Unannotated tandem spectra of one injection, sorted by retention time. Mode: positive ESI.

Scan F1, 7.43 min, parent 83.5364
56.050 [100]
59.937 [47]
70.897 [44]

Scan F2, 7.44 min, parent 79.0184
51.276 [5]
61.011 [28]
63.998 [59]
70.895 [12]
70.899 [14]
79.022 [100]

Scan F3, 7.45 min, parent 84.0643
56.050 [100]
67.055 [6]

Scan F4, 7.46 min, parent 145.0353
62.930 [37]
97.008 [6]
103.956 [16]
121.966 [100]
122.019 [50]
145.035 [14]

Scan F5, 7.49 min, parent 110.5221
56.965 [5]
60.045 [3]
69.045 [5]
72.938 [6]
77.999 [12]
87.004 [100]
88.005 [31]
88.024 [5]
90.948 [4]
96.010 [10]
97.010 [16]
99.014 [8]

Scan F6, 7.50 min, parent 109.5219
72.938 [4]
77.999 [13]
86.007 [4]
87.004 [100]
96.010 [14]
98.014 [4]

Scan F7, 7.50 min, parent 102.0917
56.965 [100]
70.013 [12]
79.018 [48]
88.023 [27]

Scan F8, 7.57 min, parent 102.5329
56.965 [100]
70.013 [4]
79.018 [44]
88.023 [22]

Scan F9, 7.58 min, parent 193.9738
58.066 [26]
107.049 [17]
135.044 [100]

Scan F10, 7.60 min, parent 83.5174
53.271 [44]
56.050 [95]
71.203 [64]
71.207 [100]

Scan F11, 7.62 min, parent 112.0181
56.966 [4]
70.066 [4]
77.013 [9]
84.045 [3]
84.081 [4]
88.005 [4]
89.002 [100]
95.024 [4]
98.008 [50]
100.014 [3]
112.018 [15]

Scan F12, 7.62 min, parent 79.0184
61.011 [12]
62.019 [6]
63.998 [43]
64.830 [5]
70.623 [6]
70.895 [9]
70.899 [6]
79.022 [100]

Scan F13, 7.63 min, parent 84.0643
56.050 [100]
67.055 [3]

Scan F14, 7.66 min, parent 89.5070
70.066 [4]
72.045 [5]
72.081 [100]

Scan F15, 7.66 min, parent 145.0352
62.930 [42]
103.956 [11]
121.966 [100]
122.019 [33]
145.035 [7]

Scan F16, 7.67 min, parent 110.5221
56.965 [5]
60.045 [3]
69.045 [6]
72.938 [6]
77.999 [12]
87.004 [100]
88.005 [38]
88.023 [5]
90.948 [4]
96.010 [10]
97.010 [23]
99.014 [7]

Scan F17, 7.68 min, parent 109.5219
69.045 [4]
72.938 [5]
77.999 [13]
87.004 [100]
90.948 [3]
96.010 [11]
98.014 [5]

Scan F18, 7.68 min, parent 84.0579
56.050 [100]
67.055 [4]
84.056 [98]

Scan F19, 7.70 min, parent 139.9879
56.965 [13]
57.935 [21]
58.066 [4]
71.933 [4]
71.963 [3]
74.097 [100]
94.066 [4]
98.961 [5]
114.089 [4]
116.972 [62]
139.988 [19]

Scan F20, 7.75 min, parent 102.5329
56.965 [100]
70.013 [11]
79.018 [37]
88.024 [20]

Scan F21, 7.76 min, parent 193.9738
58.066 [24]
107.049 [18]
135.044 [100]
176.070 [4]

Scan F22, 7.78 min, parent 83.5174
54.389 [10]
54.867 [11]
56.050 [100]
71.500 [30]

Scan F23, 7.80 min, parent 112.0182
77.013 [3]
89.002 [100]
98.008 [45]
112.018 [17]

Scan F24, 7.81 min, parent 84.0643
56.050 [100]
67.055 [5]

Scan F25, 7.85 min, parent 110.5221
56.965 [4]
69.045 [7]
70.066 [4]
72.938 [7]
77.999 [13]
78.999 [4]
87.004 [100]
88.005 [70]
90.948 [4]
93.045 [3]
96.010 [11]
97.010 [33]
99.014 [8]

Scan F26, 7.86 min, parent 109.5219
69.045 [4]
72.938 [4]
77.999 [12]
86.007 [5]
87.004 [100]
96.010 [12]
98.014 [5]

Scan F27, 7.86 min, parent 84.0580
56.050 [100]
67.055 [3]
72.075 [3]
84.056 [97]

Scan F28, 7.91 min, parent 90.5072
70.066 [7]
72.081 [100]
81.115 [7]

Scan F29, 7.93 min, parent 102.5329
56.965 [100]
70.013 [14]
79.018 [42]
88.024 [16]

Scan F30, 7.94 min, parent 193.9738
58.066 [25]
107.049 [16]
135.044 [100]
176.070 [3]

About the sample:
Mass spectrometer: Q Exactive Plus
This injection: material: backyard soil; method: C18 reverse phase, positive mode, Q Exactive Plus; extract: methanol/dichloromethane/ethyl acetate/acetonitrile 1:1:1:1
Dataset: Universtiy of Oklahoma USA soils 2019
Repository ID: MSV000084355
